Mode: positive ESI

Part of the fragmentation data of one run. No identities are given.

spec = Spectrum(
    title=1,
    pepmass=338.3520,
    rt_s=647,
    peak_list=[(69.0738, 36), (81.0776, 64), (83.0895, 77), (93.0743, 100), (95.0910, 60), (97.0712, 32), (97.1061, 92), (107.0909, 48), (109.1082, 30), (111.1211, 44)]
)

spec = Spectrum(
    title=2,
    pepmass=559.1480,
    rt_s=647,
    peak_list=[(115.9709, 7), (195.1214, 6), (252.2756, 5), (296.3458, 4), (358.0302, 3), (385.1803, 4), (412.9549, 5), (451.2285, 3), (541.3749, 3), (559.1452, 100)]
)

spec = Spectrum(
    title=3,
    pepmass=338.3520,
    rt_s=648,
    peak_list=[(69.0747, 60), (77.0424, 38), (81.0736, 72), (83.0888, 83), (91.0580, 43), (93.0739, 73), (95.0900, 100), (97.0688, 42), (97.1072, 39), (107.0886, 83)]
)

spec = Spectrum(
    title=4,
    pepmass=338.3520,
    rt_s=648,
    peak_list=[(67.0581, 44), (69.0737, 79), (79.0579, 66), (81.0731, 82), (83.0891, 100), (93.0746, 71), (95.0888, 64), (97.1058, 66), (107.0918, 57), (135.1240, 46)]
)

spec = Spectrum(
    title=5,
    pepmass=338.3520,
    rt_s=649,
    peak_list=[(69.0740, 48), (79.0546, 53), (81.0726, 77), (83.0895, 88), (91.0580, 41), (93.0745, 71), (95.0907, 100), (97.1064, 40), (107.0902, 36), (121.1056, 52)]
)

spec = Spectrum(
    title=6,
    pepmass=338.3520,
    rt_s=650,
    peak_list=[(69.0736, 42), (79.0581, 40), (81.0746, 84), (83.0895, 99), (93.0734, 97), (95.0907, 100), (97.0704, 62), (97.1049, 77), (107.0897, 52), (109.1049, 41)]
)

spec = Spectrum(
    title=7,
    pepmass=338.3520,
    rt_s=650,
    peak_list=[(69.0736, 46), (79.0579, 59), (81.0743, 59), (83.0894, 100), (93.0745, 97), (95.0897, 67), (97.0683, 50), (97.1061, 72), (107.0894, 70), (121.1059, 65)]
)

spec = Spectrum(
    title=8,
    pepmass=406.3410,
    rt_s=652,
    peak_list=[(99.9767, 6), (137.1389, 5), (138.9878, 6), (155.9740, 5), (219.1290, 16), (241.2133, 5), (267.2898, 11), (307.1591, 6), (360.3326, 100), (361.3430, 21)]
)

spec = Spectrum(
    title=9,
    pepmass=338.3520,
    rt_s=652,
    peak_list=[(69.0722, 66), (79.0587, 62), (81.0737, 72), (83.0889, 100), (93.0745, 82), (95.0891, 94), (97.0704, 57), (97.1052, 78), (107.0904, 46), (121.1060, 59)]
)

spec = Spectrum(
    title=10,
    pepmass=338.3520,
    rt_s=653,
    peak_list=[(69.0736, 41), (79.0581, 29), (81.0746, 48), (83.0898, 100), (93.0735, 57), (95.0910, 60), (97.0695, 30), (97.1045, 55), (107.0901, 39), (109.1056, 36)]
)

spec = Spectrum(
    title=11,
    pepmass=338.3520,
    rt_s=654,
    peak_list=[(69.0742, 52), (79.0576, 41), (81.0743, 51), (83.0907, 96), (93.0738, 100), (95.0902, 83), (97.1053, 96), (107.0902, 75), (121.1044, 47), (135.1215, 44)]
)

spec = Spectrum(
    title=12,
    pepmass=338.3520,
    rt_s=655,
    peak_list=[(69.0752, 58), (79.0586, 40), (81.0736, 69), (83.0901, 100), (93.0736, 97), (95.0902, 86), (97.0699, 41), (97.1048, 95), (107.0900, 72), (121.1074, 42)]
)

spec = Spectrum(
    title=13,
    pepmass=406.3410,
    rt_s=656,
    peak_list=[(67.0602, 13), (94.0258, 15), (109.0739, 6), (217.9516, 9), (279.2021, 8), (342.1741, 6), (360.3344, 100), (361.3430, 16), (372.2216, 6), (388.2040, 5)]
)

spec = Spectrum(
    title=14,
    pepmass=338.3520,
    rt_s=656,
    peak_list=[(69.0726, 50), (79.0582, 65), (83.0897, 100), (93.0745, 77), (95.0904, 68), (97.0690, 62), (97.1049, 85), (107.0896, 73), (111.0847, 50), (121.1053, 59)]
)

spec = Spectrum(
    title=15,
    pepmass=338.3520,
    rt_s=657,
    peak_list=[(69.0750, 58), (79.0574, 39), (81.0738, 53), (83.0891, 96), (91.0583, 40), (93.0739, 83), (95.0897, 100), (97.1054, 80), (100.0779, 56), (107.0890, 64)]
)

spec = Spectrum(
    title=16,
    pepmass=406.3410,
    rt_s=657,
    peak_list=[(92.9876, 5), (125.1127, 6), (126.1007, 5), (159.8298, 8), (177.0993, 11), (224.9634, 8), (336.3507, 5), (360.3343, 100), (361.3316, 12), (389.0780, 8)]
)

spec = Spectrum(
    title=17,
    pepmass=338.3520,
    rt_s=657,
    peak_list=[(69.0749, 51), (79.0591, 52), (81.0742, 67), (83.0903, 100), (93.0745, 98), (95.0902, 79), (97.0691, 46), (97.1060, 74), (100.0809, 60), (107.0891, 79)]
)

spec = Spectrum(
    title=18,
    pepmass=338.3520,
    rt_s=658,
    peak_list=[(69.0736, 44), (81.0743, 73), (83.0892, 100), (93.0750, 96), (95.0894, 83), (97.0690, 42), (97.1066, 41), (107.0902, 40), (109.1074, 43), (121.1060, 54)]
)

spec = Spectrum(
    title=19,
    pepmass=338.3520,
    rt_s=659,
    peak_list=[(69.0744, 52), (79.0585, 58), (81.0737, 56), (83.0899, 100), (93.0742, 82), (95.0891, 99), (97.1058, 64), (109.1055, 43), (111.0839, 41), (121.1079, 44)]
)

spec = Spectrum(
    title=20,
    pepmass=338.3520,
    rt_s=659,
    peak_list=[(79.0571, 77), (81.0736, 78), (83.0899, 100), (93.0742, 93), (95.0902, 83), (97.0689, 48), (97.1050, 87), (107.0897, 81), (109.1060, 62), (121.1068, 53)]
)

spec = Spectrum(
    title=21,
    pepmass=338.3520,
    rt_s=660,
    peak_list=[(79.0589, 45), (81.0740, 65), (83.0893, 82), (93.0735, 100), (95.0890, 97), (97.0676, 38), (97.1055, 75), (107.0915, 56), (109.1046, 55), (121.1089, 48)]
)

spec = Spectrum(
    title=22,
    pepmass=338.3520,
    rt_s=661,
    peak_list=[(69.0742, 53), (79.0594, 46), (81.0741, 89), (83.0891, 85), (91.0581, 40), (93.0747, 96), (95.0894, 100), (97.0709, 47), (97.1060, 84), (121.1060, 50)]
)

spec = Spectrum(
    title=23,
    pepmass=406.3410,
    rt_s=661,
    peak_list=[(110.9775, 15), (185.8259, 16), (250.0891, 10), (315.0534, 9), (334.0636, 11), (360.3324, 100), (361.3419, 16), (362.3317, 12), (388.0994, 9), (406.3364, 11)]
)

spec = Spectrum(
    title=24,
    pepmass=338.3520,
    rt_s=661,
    peak_list=[(69.0731, 85), (79.0577, 73), (81.0749, 44), (83.0891, 100), (93.0743, 72), (95.0892, 80), (97.0685, 54), (97.1058, 90), (107.0903, 49), (109.1052, 43)]
)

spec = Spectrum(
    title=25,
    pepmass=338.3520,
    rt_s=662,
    peak_list=[(69.0738, 65), (79.0567, 53), (81.0740, 96), (83.0885, 90), (91.0549, 53), (93.0744, 98), (95.0902, 76), (97.0681, 66), (97.1050, 100), (121.1061, 38)]
)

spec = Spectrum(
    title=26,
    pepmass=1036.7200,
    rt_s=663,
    peak_list=[(86.1005, 58), (199.1878, 50), (201.1305, 49), (227.1818, 100), (328.1955, 74), (352.2588, 97), (370.2720, 71), (441.2773, 93), (465.3388, 47), (483.3546, 52)]
)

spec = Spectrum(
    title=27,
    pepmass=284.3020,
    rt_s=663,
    peak_list=[(67.0609, 18), (83.0894, 22), (88.0802, 91), (89.0789, 18), (93.0757, 18), (102.0967, 83), (106.0914, 16), (119.0856, 13), (156.9687, 14), (284.3020, 100)]
)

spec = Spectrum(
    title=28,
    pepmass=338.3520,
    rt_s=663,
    peak_list=[(69.0742, 49), (81.0746, 56), (83.0886, 47), (93.0744, 56), (95.0894, 47), (97.1044, 43), (248.9961, 97), (265.0278, 90), (266.0337, 43), (281.0610, 100)]
)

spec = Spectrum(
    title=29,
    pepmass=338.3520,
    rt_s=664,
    peak_list=[(69.0734, 21), (83.0899, 22), (95.0903, 24), (97.1046, 20), (207.0361, 27), (248.9967, 100), (250.9934, 20), (265.0291, 95), (266.0279, 28), (281.0585, 86)]
)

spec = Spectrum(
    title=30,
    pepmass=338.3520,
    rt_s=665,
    peak_list=[(95.0879, 15), (207.0404, 27), (248.9969, 100), (249.9979, 18), (250.9888, 25), (265.0292, 97), (266.0270, 26), (267.0177, 14), (281.0603, 87), (282.0595, 17)]
)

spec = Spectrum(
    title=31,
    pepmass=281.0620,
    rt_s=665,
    peak_list=[(74.0644, 19), (88.0802, 100), (93.0763, 10), (97.1068, 9), (102.0965, 42), (116.1140, 33), (130.1257, 14), (202.9964, 9), (205.0230, 21), (248.9935, 20)]
)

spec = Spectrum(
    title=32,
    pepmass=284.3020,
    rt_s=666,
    peak_list=[(69.0729, 25), (74.0627, 18), (88.0797, 100), (93.0770, 10), (102.0957, 59), (106.0868, 9), (116.1133, 19), (249.0061, 10), (252.9552, 10), (284.3023, 86)]
)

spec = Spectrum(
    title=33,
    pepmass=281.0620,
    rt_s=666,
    peak_list=[(74.0638, 12), (88.0792, 100), (102.0967, 49), (116.1121, 17), (133.0204, 19), (248.9957, 50), (249.9992, 13), (265.0267, 13), (267.0204, 35), (278.8204, 12)]
)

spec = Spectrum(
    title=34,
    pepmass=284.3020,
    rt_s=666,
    peak_list=[(78.0544, 10), (83.0892, 22), (88.0810, 100), (95.0890, 11), (102.0960, 60), (106.0936, 14), (116.1109, 13), (138.9578, 14), (249.2028, 10), (284.3029, 48)]
)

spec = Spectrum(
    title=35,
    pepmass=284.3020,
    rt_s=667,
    peak_list=[(70.0672, 31), (71.0895, 20), (74.0607, 20), (88.0796, 100), (95.0900, 28), (102.0943, 65), (106.0918, 40), (138.9595, 46), (214.2281, 25), (284.3012, 69)]
)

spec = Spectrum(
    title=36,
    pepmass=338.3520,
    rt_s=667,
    peak_list=[(69.0742, 23), (79.0576, 18), (81.0736, 26), (83.0903, 45), (95.0900, 29), (248.9977, 70), (250.9908, 26), (265.0278, 100), (281.0593, 79), (282.0675, 18)]
)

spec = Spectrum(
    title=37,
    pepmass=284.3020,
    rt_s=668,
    peak_list=[(71.0554, 9), (86.0665, 13), (88.0787, 100), (102.0942, 24), (106.0924, 16), (148.0940, 9), (156.9681, 14), (186.1991, 11), (271.9915, 13), (284.3036, 29)]
)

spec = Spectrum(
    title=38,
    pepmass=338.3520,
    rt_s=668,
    peak_list=[(81.0721, 40), (83.0886, 34), (93.0735, 43), (95.0905, 28), (97.0692, 23), (97.1053, 26), (248.9962, 71), (265.0281, 100), (266.0299, 25), (281.0587, 56)]
)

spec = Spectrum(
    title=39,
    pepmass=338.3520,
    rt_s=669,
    peak_list=[(69.0745, 51), (83.0895, 93), (93.0719, 100), (95.0898, 50), (97.0713, 74), (107.0903, 53), (207.0367, 62), (248.9970, 100), (265.0309, 92), (281.0605, 94)]
)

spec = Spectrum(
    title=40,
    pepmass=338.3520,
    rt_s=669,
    peak_list=[(69.0744, 55), (79.0575, 88), (81.0740, 73), (83.0871, 100), (93.0742, 77), (95.0908, 49), (97.1045, 86), (249.0012, 94), (265.0299, 69), (281.0614, 62)]
)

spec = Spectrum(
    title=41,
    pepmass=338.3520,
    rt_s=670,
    peak_list=[(77.0406, 30), (81.0690, 38), (83.0899, 70), (93.0723, 53), (95.0901, 100), (97.1060, 53), (100.0763, 30), (107.0886, 32), (109.1071, 31), (111.0839, 27)]
)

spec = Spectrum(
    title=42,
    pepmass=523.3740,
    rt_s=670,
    peak_list=[(71.0759, 5), (85.1087, 6), (95.0886, 9), (154.9963, 5), (207.0438, 7), (209.0802, 7), (257.9190, 6), (270.3258, 7), (281.1602, 8), (523.3781, 100)]
)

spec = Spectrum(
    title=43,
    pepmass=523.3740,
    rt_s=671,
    peak_list=[(132.0536, 6), (172.9960, 8), (178.0509, 6), (211.1031, 10), (272.2985, 7), (275.1381, 6), (300.0528, 11), (328.9701, 7), (465.1758, 7), (523.3790, 100)]
)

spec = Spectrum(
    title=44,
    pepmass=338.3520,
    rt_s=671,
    peak_list=[(79.0584, 60), (81.0741, 65), (83.0534, 48), (83.0902, 71), (93.0745, 100), (95.0890, 81), (97.1044, 79), (107.0889, 54), (109.1057, 47), (222.1459, 55)]
)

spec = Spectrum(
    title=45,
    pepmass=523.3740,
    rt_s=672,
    peak_list=[(171.1023, 6), (208.0401, 7), (270.3241, 9), (279.8408, 9), (282.0579, 7), (283.0626, 6), (298.3598, 8), (483.4092, 6), (505.3499, 6), (523.3740, 100)]
)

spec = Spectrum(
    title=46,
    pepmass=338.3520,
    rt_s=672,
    peak_list=[(69.0722, 54), (79.0576, 73), (83.0878, 100), (83.0945, 38), (91.0599, 70), (93.0743, 49), (95.0899, 53), (97.1062, 61), (121.1078, 69), (123.1171, 41)]
)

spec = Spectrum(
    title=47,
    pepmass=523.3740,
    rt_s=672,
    peak_list=[(97.1067, 7), (109.1050, 12), (141.1172, 7), (223.0689, 9), (241.2685, 8), (249.9873, 8), (267.1225, 10), (327.2968, 8), (440.1811, 11), (523.3707, 100)]
)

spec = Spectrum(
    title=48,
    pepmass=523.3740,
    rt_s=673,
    peak_list=[(208.0322, 5), (210.1750, 11), (211.1002, 6), (266.1203, 10), (270.3258, 8), (324.9961, 6), (407.7844, 7), (498.3158, 5), (505.4053, 6), (523.3737, 100)]
)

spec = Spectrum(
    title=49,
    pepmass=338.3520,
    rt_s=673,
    peak_list=[(79.0599, 63), (81.0737, 59), (83.0934, 38), (93.0735, 75), (95.0900, 93), (97.1067, 80), (107.0876, 100), (109.1061, 36), (111.0863, 40), (114.0948, 42)]
)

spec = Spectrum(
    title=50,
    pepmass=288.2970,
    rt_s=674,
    peak_list=[(70.0686, 27), (88.0789, 84), (102.0931, 27), (106.0663, 21), (106.0920, 62), (202.1739, 11), (248.9967, 11), (270.2900, 19), (270.3020, 16), (288.3008, 100)]
)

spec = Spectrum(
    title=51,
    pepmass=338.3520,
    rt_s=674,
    peak_list=[(77.0444, 39), (79.0575, 80), (81.0728, 49), (83.0900, 65), (93.0743, 77), (95.0910, 100), (97.0685, 97), (97.1077, 46), (121.1061, 40), (135.1216, 98)]
)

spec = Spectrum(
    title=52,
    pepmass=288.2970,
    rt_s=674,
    peak_list=[(70.0674, 35), (88.0816, 21), (106.0903, 100), (167.0179, 11), (173.1063, 11), (179.0087, 16), (248.9937, 43), (270.2822, 15), (276.1109, 14), (288.2956, 38)]
)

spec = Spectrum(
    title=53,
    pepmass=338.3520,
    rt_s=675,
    peak_list=[(79.0581, 71), (83.0890, 95), (93.0725, 100), (95.0900, 94), (97.1053, 66), (100.0798, 56), (107.0910, 62), (109.1055, 66), (121.1068, 70), (265.0271, 94)]
)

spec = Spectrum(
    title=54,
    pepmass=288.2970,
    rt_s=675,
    peak_list=[(70.0696, 16), (88.0800, 100), (106.0903, 28), (138.9572, 11), (180.0157, 10), (205.0199, 12), (208.9301, 11), (248.9945, 31), (249.0337, 13), (270.2912, 20)]
)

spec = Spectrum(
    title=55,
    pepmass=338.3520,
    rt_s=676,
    peak_list=[(83.0878, 48), (93.0754, 44), (95.0901, 39), (97.1051, 49), (121.1092, 30), (248.9976, 89), (249.9951, 29), (250.9868, 40), (265.0293, 100), (281.0595, 76)]
)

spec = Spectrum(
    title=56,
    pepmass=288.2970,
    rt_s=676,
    peak_list=[(70.0691, 43), (88.0792, 33), (106.0897, 53), (179.0073, 21), (205.0282, 71), (220.9681, 22), (248.9978, 100), (250.0019, 29), (250.9915, 22), (270.2881, 20)]
)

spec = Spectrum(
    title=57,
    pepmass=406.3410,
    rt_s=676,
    peak_list=[(73.0441, 20), (73.0514, 17), (147.0729, 100), (149.0497, 60), (171.1268, 11), (248.9970, 33), (250.9641, 9), (265.0276, 49), (281.0604, 48), (360.3258, 10)]
)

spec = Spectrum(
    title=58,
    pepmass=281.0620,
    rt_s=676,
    peak_list=[(191.0084, 30), (192.9900, 23), (205.0224, 24), (206.0314, 21), (248.9955, 100), (250.0059, 16), (250.9756, 22), (251.9747, 22), (265.1306, 21), (268.9854, 18)]
)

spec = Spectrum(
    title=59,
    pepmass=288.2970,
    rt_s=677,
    peak_list=[(70.0683, 17), (88.0808, 33), (102.0968, 14), (106.0916, 39), (179.0108, 22), (188.9928, 14), (192.9948, 21), (195.0038, 20), (205.0229, 40), (248.9961, 100)]
)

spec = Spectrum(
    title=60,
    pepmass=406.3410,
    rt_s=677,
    peak_list=[(138.0914, 7), (147.0699, 100), (149.0498, 48), (153.0219, 9), (184.0330, 18), (207.0343, 11), (248.9987, 39), (250.1856, 7), (265.0303, 57), (281.0600, 53)]
)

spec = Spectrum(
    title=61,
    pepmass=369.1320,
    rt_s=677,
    peak_list=[(73.0503, 21), (147.0714, 100), (149.0503, 46), (248.9954, 28), (250.9775, 13), (265.0278, 23), (267.0111, 20), (281.0603, 20), (327.9801, 19), (328.9724, 12)]
)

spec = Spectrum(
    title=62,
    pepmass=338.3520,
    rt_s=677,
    peak_list=[(83.0905, 29), (97.1034, 28), (207.0383, 34), (248.9966, 87), (249.9996, 31), (265.0278, 100), (266.0303, 19), (267.0193, 20), (281.0613, 89), (282.0615, 24)]
)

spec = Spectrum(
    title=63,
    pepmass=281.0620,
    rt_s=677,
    peak_list=[(165.0737, 16), (178.9734, 21), (203.0096, 19), (205.0265, 28), (248.9963, 100), (249.9982, 19), (250.9733, 36), (251.1143, 22), (265.0297, 39), (265.1349, 45)]
)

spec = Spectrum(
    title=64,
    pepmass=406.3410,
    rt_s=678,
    peak_list=[(147.0712, 100), (149.0492, 37), (153.0210, 6), (194.1053, 6), (207.0379, 7), (248.9961, 17), (265.0270, 37), (281.0615, 30), (360.3210, 5), (360.3364, 5)]
)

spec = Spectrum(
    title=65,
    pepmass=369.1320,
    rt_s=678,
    peak_list=[(73.0515, 17), (147.0706, 100), (149.0508, 70), (248.9972, 45), (250.9753, 18), (265.0257, 46), (267.0026, 21), (281.0624, 31), (326.9697, 30), (327.9773, 21)]
)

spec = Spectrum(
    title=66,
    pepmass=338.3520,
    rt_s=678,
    peak_list=[(83.0904, 21), (93.0758, 20), (97.1051, 27), (248.9973, 100), (249.9987, 21), (250.9799, 23), (265.0302, 64), (266.0281, 20), (267.0203, 22), (281.0609, 65)]
)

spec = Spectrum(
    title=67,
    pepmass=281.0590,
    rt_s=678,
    peak_list=[(121.0696, 17), (165.0768, 31), (194.9604, 34), (203.0049, 22), (205.0220, 42), (248.9974, 100), (249.9994, 17), (250.9752, 36), (251.1156, 36), (265.1307, 44)]
)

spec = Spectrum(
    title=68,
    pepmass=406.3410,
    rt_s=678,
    peak_list=[(99.9979, 13), (131.0419, 9), (147.0702, 100), (149.0505, 54), (207.0411, 20), (211.1456, 5), (248.9982, 32), (265.0254, 30), (281.0627, 30), (360.3340, 17)]
)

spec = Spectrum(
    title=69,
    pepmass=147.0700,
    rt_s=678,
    peak_list=[(62.9302, 14), (64.9311, 100), (105.9588, 47)]
)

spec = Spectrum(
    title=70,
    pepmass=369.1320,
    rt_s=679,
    peak_list=[(73.0505, 24), (147.0716, 100), (149.0547, 36), (248.9982, 34), (250.9764, 18), (265.0280, 44), (267.0153, 38), (282.0619, 30), (326.9774, 29), (327.9769, 18)]
)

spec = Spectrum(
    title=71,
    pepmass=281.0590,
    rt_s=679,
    peak_list=[(133.0145, 30), (179.0156, 34), (205.0258, 52), (240.9540, 25), (248.9994, 100), (250.0069, 37), (250.9801, 41), (251.1140, 47), (265.0300, 31), (265.1385, 34)]
)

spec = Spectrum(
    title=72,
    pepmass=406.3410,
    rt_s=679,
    peak_list=[(124.0758, 9), (147.0723, 100), (148.0634, 8), (149.0499, 77), (153.0233, 27), (175.1492, 19), (207.0378, 16), (248.9983, 28), (265.0305, 29), (281.0623, 69)]
)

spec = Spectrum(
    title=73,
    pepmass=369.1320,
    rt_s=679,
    peak_list=[(73.0516, 55), (131.0382, 33), (147.0698, 99), (149.0505, 100), (248.9991, 29), (267.0029, 33), (267.0180, 28), (324.3404, 65), (326.9752, 47), (328.9791, 26)]
)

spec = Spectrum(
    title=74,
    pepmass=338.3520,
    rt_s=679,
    peak_list=[(81.0753, 40), (83.0905, 94), (93.0747, 36), (95.0910, 31), (97.1057, 35), (107.0912, 36), (109.1055, 57), (248.9979, 75), (265.0282, 93), (281.0599, 100)]
)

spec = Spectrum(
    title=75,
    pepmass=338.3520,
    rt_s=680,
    peak_list=[(81.0729, 56), (83.0895, 51), (91.0580, 41), (95.0897, 62), (97.0677, 43), (97.1059, 87), (121.1069, 42), (249.0003, 44), (265.0311, 100), (281.0595, 50)]
)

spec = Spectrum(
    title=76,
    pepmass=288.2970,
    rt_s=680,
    peak_list=[(70.0697, 42), (85.1039, 13), (88.0784, 100), (106.0891, 44), (178.9759, 9), (205.0228, 32), (244.2708, 18), (248.9989, 56), (251.0011, 15), (288.2986, 39)]
)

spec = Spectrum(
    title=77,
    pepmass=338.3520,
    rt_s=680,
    peak_list=[(81.0750, 57), (83.0908, 43), (93.0730, 65), (95.0912, 47), (97.1038, 100), (107.0863, 48), (109.1048, 43), (135.1196, 34), (248.9996, 53), (281.0580, 62)]
)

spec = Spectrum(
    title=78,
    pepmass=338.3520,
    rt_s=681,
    peak_list=[(69.0747, 36), (79.0561, 49), (81.0719, 54), (83.0896, 74), (91.0576, 51), (93.0748, 71), (95.0899, 100), (97.0692, 35), (97.1049, 50), (265.0256, 47)]
)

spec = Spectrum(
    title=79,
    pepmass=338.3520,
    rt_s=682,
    peak_list=[(79.0590, 41), (81.0742, 65), (83.0908, 100), (93.0745, 58), (95.0879, 60), (97.1047, 86), (107.0908, 39), (109.1059, 48), (121.1073, 44), (128.1093, 40)]
)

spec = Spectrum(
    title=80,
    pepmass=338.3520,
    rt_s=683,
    peak_list=[(69.0735, 80), (77.0418, 44), (81.0741, 96), (83.0909, 100), (93.0745, 80), (95.0889, 91), (97.0661, 50), (121.1085, 59), (139.1100, 52), (265.0302, 57)]
)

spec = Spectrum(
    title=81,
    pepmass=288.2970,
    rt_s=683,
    peak_list=[(70.0674, 82), (88.0719, 21), (88.0803, 88), (102.0914, 15), (106.0905, 100), (191.1559, 16), (248.9915, 14), (250.0007, 15), (270.2883, 16), (288.2987, 49)]
)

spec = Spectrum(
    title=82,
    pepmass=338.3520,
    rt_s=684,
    peak_list=[(69.0737, 56), (81.0750, 45), (83.0898, 52), (86.0655, 48), (93.0730, 93), (95.0910, 100), (97.1063, 80), (100.0811, 69), (107.0910, 49), (111.0885, 46)]
)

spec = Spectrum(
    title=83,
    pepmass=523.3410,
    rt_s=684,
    peak_list=[(79.0592, 20), (86.1014, 24), (95.0915, 25), (109.1046, 16), (121.1049, 19), (135.1264, 16), (298.3578, 14), (381.3072, 42), (403.3015, 64), (463.3164, 100)]
)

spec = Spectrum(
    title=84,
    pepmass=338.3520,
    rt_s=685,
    peak_list=[(81.0746, 86), (83.0878, 100), (85.1046, 43), (93.0751, 44), (95.0884, 64), (97.0680, 49), (97.1078, 59), (107.0881, 59), (109.1043, 56), (135.1236, 49)]
)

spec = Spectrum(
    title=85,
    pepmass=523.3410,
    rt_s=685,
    peak_list=[(121.1073, 24), (181.0527, 30), (365.2805, 41), (366.2800, 16), (381.3070, 51), (382.3068, 28), (403.2941, 94), (463.3183, 100), (464.3153, 45), (523.3356, 23)]
)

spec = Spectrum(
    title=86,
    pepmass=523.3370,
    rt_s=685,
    peak_list=[(69.0743, 16), (81.0741, 19), (95.0898, 17), (121.1046, 15), (159.0676, 20), (181.0528, 23), (381.3151, 24), (403.2892, 26), (463.3155, 100), (464.3221, 39)]
)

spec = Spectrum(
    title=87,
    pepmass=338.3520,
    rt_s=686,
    peak_list=[(69.0736, 49), (79.0573, 39), (81.0736, 77), (83.0898, 100), (93.0747, 64), (95.0896, 46), (97.0682, 71), (97.1046, 36), (100.0821, 38), (109.1063, 37)]
)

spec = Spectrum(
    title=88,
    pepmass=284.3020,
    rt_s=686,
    peak_list=[(72.0477, 7), (81.0745, 1), (85.1043, 1), (100.0810, 4), (102.0960, 9), (116.1117, 12), (117.1137, 1), (130.1272, 4), (144.1449, 2), (284.3038, 100)]
)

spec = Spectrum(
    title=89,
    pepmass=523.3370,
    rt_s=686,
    peak_list=[(109.1075, 24), (121.1055, 15), (135.1222, 25), (298.3473, 16), (365.2789, 69), (381.3107, 54), (403.2928, 39), (404.2992, 25), (463.3185, 100), (464.3152, 33)]
)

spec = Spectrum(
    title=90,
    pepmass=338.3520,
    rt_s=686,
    peak_list=[(69.0733, 41), (79.0564, 51), (81.0761, 46), (83.0882, 100), (93.0732, 71), (95.0902, 73), (97.1055, 74), (98.1080, 31), (107.0933, 50), (109.1065, 37)]
)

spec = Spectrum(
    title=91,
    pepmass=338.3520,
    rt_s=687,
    peak_list=[(69.0732, 31), (79.0580, 57), (81.0742, 49), (83.0910, 58), (93.0741, 81), (95.0897, 100), (97.1053, 97), (107.0908, 54), (111.0865, 58), (121.1066, 40)]
)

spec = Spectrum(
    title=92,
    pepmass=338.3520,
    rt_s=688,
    peak_list=[(79.0584, 44), (81.0743, 57), (83.0910, 86), (93.0730, 73), (95.0905, 100), (97.0686, 44), (97.1062, 93), (107.0941, 44), (111.0810, 56), (121.1042, 54)]
)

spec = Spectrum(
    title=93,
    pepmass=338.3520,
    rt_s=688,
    peak_list=[(69.0745, 66), (81.0729, 55), (83.0894, 62), (91.0581, 44), (93.0740, 100), (97.0687, 49), (97.1051, 93), (100.0795, 37), (107.0909, 81), (121.1061, 87)]
)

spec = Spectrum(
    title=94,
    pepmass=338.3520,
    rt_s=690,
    peak_list=[(69.0716, 25), (79.0589, 27), (81.0734, 26), (83.0897, 61), (85.1076, 25), (93.0757, 61), (95.0871, 100), (97.1058, 65), (111.1196, 35), (121.1070, 30)]
)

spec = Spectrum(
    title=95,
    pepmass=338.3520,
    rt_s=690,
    peak_list=[(69.0742, 36), (79.0586, 42), (81.0740, 32), (91.0589, 40), (95.0885, 100), (97.1060, 63), (100.0799, 28), (107.0902, 41), (111.0841, 28), (121.1048, 32)]
)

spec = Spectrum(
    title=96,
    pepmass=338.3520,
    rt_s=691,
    peak_list=[(67.0588, 38), (79.0581, 44), (81.0750, 64), (83.0900, 100), (85.1054, 35), (95.0903, 70), (97.1063, 80), (100.0807, 35), (107.0931, 40), (109.1027, 71)]
)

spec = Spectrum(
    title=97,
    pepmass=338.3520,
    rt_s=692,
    peak_list=[(79.0600, 39), (81.0733, 79), (83.0891, 65), (93.0745, 61), (95.0902, 72), (97.0712, 41), (97.1054, 81), (107.0892, 100), (109.1036, 81), (121.1071, 48)]
)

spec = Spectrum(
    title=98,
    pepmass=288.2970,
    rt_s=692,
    peak_list=[(70.0695, 39), (88.0805, 87), (106.0902, 100), (124.0978, 15), (157.9700, 36), (187.1498, 75), (192.9667, 38), (205.0208, 22), (270.2867, 36), (288.2942, 52)]
)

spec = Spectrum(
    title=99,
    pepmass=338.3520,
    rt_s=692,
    peak_list=[(69.0749, 52), (81.0746, 68), (83.0893, 100), (93.0751, 50), (95.0891, 35), (97.0690, 43), (97.1055, 63), (107.0882, 39), (121.1059, 52), (135.1207, 54)]
)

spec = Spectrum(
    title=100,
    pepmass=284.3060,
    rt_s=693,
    peak_list=[(72.0491, 5), (88.0800, 6), (100.0798, 6), (102.0936, 4), (106.0881, 4), (116.1104, 11), (124.0914, 3), (130.1288, 9), (278.8483, 4), (284.3042, 100)]
)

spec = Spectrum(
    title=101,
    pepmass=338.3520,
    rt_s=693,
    peak_list=[(79.0600, 72), (81.0726, 47), (83.0912, 69), (93.0728, 100), (97.0674, 49), (97.1076, 62), (100.0814, 41), (107.0908, 41), (111.0852, 40), (139.1198, 36)]
)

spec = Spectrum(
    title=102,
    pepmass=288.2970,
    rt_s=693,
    peak_list=[(68.0521, 8), (70.0692, 38), (86.0652, 7), (88.0791, 100), (102.0934, 12), (103.0986, 15), (106.0907, 59), (166.1049, 6), (248.9964, 7), (250.9889, 8)]
)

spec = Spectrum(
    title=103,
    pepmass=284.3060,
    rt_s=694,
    peak_list=[(70.0692, 10), (72.0469, 12), (79.0610, 5), (88.0822, 15), (102.0960, 4), (106.0926, 4), (114.0963, 4), (116.1123, 15), (130.1296, 7), (284.3027, 100)]
)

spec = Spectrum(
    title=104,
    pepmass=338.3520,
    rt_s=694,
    peak_list=[(69.0746, 42), (79.0588, 38), (81.0746, 37), (83.0888, 49), (91.0607, 38), (93.0746, 73), (95.0899, 72), (97.1071, 56), (107.0889, 100), (111.0862, 34)]
)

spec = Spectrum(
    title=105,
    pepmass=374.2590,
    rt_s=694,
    peak_list=[(91.0584, 54), (105.0751, 7), (119.0908, 35), (133.1064, 12), (135.0862, 11), (137.1017, 29), (149.1384, 8), (161.1029, 10), (177.1340, 100), (178.1375, 12)]
)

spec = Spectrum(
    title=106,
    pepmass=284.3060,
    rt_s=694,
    peak_list=[(72.0492, 8), (88.0807, 16), (102.0963, 9), (106.0924, 4), (108.0690, 5), (109.1054, 3), (116.1110, 11), (138.9548, 3), (270.2835, 4), (284.3051, 100)]
)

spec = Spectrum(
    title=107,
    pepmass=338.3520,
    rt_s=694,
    peak_list=[(81.0721, 90), (83.0898, 84), (93.0739, 56), (95.0926, 68), (97.0695, 36), (97.1056, 100), (100.0767, 42), (107.0923, 53), (109.1077, 48), (121.1068, 66)]
)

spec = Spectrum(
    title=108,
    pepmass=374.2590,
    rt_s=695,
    peak_list=[(91.0585, 52), (105.0748, 6), (119.0902, 34), (133.1054, 13), (135.0849, 10), (137.1013, 33), (149.1385, 11), (161.1025, 10), (177.1342, 100), (178.1371, 9)]
)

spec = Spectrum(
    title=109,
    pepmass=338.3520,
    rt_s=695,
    peak_list=[(77.0433, 42), (81.0742, 62), (83.0888, 100), (93.0745, 57), (95.0907, 72), (97.0676, 43), (107.0921, 55), (111.0871, 43), (121.1072, 41), (125.1019, 38)]
)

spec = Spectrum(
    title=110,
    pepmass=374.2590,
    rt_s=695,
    peak_list=[(86.1005, 6), (91.0583, 44), (119.0906, 30), (133.1071, 14), (135.0856, 13), (137.1013, 29), (149.1387, 8), (161.1025, 10), (177.1343, 100), (178.1389, 9)]
)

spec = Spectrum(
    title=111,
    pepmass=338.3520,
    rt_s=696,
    peak_list=[(69.0723, 35), (79.0558, 23), (83.0898, 58), (93.0754, 62), (95.0888, 100), (97.1071, 33), (105.0748, 22), (107.0900, 51), (121.1049, 20), (135.1214, 19)]
)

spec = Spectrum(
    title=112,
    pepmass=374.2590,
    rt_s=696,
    peak_list=[(86.1015, 11), (91.0591, 43), (119.0908, 33), (133.1075, 13), (135.0851, 12), (137.1017, 27), (149.1382, 11), (161.1026, 8), (177.1341, 100), (178.1369, 10)]
)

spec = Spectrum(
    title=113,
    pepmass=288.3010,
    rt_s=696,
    peak_list=[(70.0624, 12), (70.0696, 30), (71.0871, 17), (88.0784, 100), (106.0891, 50), (156.9638, 11), (223.9776, 14), (244.2690, 17), (267.1240, 17), (288.2980, 69)]
)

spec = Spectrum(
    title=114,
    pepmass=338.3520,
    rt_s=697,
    peak_list=[(77.0420, 38), (79.0558, 52), (81.0723, 37), (83.0894, 61), (95.0885, 100), (97.0688, 77), (97.1065, 46), (105.0730, 37), (111.0869, 38), (121.1049, 56)]
)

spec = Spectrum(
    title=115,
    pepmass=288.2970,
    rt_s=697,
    peak_list=[(70.0690, 16), (88.0805, 44), (106.0897, 100), (130.0763, 7), (138.0578, 6), (147.0184, 5), (151.1232, 6), (270.2870, 23), (271.2951, 9), (288.2984, 62)]
)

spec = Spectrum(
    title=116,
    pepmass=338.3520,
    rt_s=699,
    peak_list=[(69.0750, 89), (77.0425, 49), (79.0602, 46), (81.0719, 34), (83.0894, 66), (93.0740, 100), (95.0902, 56), (97.1044, 52), (107.0900, 52), (121.1050, 46)]
)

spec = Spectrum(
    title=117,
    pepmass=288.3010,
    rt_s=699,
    peak_list=[(70.0680, 38), (88.0785, 39), (88.0849, 9), (102.0996, 9), (106.0913, 100), (128.0738, 5), (217.0887, 6), (248.9997, 6), (270.2891, 10), (288.3008, 38)]
)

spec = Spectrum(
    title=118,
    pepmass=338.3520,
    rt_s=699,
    peak_list=[(69.0747, 38), (81.0750, 89), (83.0903, 79), (93.0742, 97), (95.0902, 55), (97.0693, 46), (97.1065, 100), (100.0808, 55), (107.0905, 71), (121.1065, 39)]
)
